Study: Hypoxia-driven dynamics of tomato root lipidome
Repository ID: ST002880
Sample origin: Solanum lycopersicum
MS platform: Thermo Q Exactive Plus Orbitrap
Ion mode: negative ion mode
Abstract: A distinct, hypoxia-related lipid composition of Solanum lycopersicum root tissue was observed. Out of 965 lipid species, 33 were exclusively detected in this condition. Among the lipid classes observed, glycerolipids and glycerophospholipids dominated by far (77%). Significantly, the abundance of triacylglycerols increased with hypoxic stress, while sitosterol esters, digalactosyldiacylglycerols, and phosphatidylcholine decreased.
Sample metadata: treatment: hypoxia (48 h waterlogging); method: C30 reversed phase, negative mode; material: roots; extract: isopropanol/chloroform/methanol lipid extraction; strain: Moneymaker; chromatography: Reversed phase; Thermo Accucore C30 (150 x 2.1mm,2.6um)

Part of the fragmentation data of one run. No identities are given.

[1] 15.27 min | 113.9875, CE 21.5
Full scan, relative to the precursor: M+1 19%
68.9942,999
69.9976,842
113.9874,188
97.9299,58

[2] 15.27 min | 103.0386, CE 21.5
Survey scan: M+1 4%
68.9645,999
57.0330,267
103.0386,126
100.9241,50

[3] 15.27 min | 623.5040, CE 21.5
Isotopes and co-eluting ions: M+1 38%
623.5043,999
327.2526,32
571.8418,31
264.1310,31
225.9576,29
51.9904,28
50.9239,26

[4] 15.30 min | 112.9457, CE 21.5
68.9942,999

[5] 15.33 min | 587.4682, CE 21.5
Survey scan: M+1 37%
587.4668,999
409.8157,33
257.8453,32
52.9931,31
232.9961,31

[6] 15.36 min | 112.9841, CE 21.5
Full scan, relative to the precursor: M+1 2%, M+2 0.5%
68.9942,999
112.9841,90

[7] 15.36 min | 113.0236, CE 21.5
68.9942,999

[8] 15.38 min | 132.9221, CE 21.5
115.9193,999
132.9220,193
116.9196,58
100.9322,50

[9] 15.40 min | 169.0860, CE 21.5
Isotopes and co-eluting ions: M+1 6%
125.0956,999
169.0862,316
71.0489,61

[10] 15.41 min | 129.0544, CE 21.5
70.0567,999
85.0279,178
129.0546,149
84.9832,148
59.9093,102
104.0546,94
58.0270,87

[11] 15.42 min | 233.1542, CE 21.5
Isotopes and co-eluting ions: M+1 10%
233.1542,999
70.5114,95
83.0487,18
188.9422,14
65.6710,14
52.2200,13
193.4930,13
75.7640,13

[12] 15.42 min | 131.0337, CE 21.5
113.9250,999
87.0436,459
99.9243,436
85.0643,220
131.0340,191
51.9436,150
105.0984,116

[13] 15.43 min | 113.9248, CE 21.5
68.9942,999
69.9975,878
113.9248,822
97.9298,93

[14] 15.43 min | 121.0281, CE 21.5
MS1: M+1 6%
121.0281,999
71.1869,55
71.1830,45
51.6920,19
86.0924,18
89.3681,17
87.6246,17

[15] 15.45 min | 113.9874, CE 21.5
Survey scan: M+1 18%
68.9942,999
69.9975,858
113.9874,180
97.9297,91

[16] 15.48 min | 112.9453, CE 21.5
68.9942,999

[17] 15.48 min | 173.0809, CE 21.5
173.0810,999
111.0800,687
116.9269,168
115.9194,139
129.8780,110
59.0123,98
99.9245,77
67.9639,68
129.9346,66

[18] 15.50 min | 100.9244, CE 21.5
100.9245,999
70.6324,195

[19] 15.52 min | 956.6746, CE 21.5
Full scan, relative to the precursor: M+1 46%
738.5075,999
279.2327,727
82.0589,61
476.2741,51

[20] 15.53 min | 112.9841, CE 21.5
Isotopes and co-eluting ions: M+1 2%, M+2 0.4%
68.9942,999
112.9842,105

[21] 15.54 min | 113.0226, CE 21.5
68.9942,999

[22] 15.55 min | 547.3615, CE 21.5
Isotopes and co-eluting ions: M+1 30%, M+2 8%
112.9841,999
68.9942,125
535.4047,49
82.1097,41
350.0227,40

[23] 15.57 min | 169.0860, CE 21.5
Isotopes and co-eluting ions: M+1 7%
125.0957,999
169.0862,358
71.0489,61
109.1389,58
106.8542,47

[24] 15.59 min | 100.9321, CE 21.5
100.9321,999
53.0470,10

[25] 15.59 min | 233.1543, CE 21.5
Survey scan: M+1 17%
233.1543,999
83.0483,20
185.9964,18
231.2271,17

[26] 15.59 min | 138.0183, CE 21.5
138.0184,999
71.1865,155
71.1824,96
108.0201,55
113.5201,48
55.3473,46
135.6586,46
95.7160,45
52.1291,44
95.8297,42

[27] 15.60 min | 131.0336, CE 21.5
113.9248,999
99.9243,654
87.0436,414
131.0335,249
85.0640,197

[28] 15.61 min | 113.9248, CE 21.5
68.9942,999
69.9975,886
113.9248,612
97.9298,63

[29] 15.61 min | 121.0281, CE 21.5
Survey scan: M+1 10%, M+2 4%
121.0281,999
71.1858,75
71.1822,35
100.7032,19
51.7736,19
105.4424,18

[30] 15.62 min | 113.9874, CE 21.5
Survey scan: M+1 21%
68.9942,999
69.9975,856
113.9877,186
97.9298,62

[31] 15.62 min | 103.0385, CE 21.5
57.0331,999
103.0387,350
59.0486,255
100.9243,253

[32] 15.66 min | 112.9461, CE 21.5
68.9942,999

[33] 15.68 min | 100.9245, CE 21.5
100.9245,999
70.8783,198
67.8933,33
56.9684,29

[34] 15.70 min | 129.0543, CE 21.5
70.0644,999
85.0279,137
104.0335,124
126.9192,118
87.0722,110

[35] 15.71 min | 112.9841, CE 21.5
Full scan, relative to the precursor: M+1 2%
68.9942,999
112.9841,112

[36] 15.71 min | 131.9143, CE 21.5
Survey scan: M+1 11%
115.9193,999
99.9247,144
100.9321,47

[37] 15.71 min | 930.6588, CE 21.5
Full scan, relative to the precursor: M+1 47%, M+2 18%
712.4918,999
277.2171,573
255.2327,157
452.2779,84
693.8634,51
344.2948,49
419.1323,47
151.8456,47
109.9754,43

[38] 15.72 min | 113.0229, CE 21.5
68.9942,999

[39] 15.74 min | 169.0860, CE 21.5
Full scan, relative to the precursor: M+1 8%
125.0957,999
169.0858,389
58.0601,63
124.9603,56
107.0495,54

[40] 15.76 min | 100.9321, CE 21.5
100.9321,999
72.0870,11
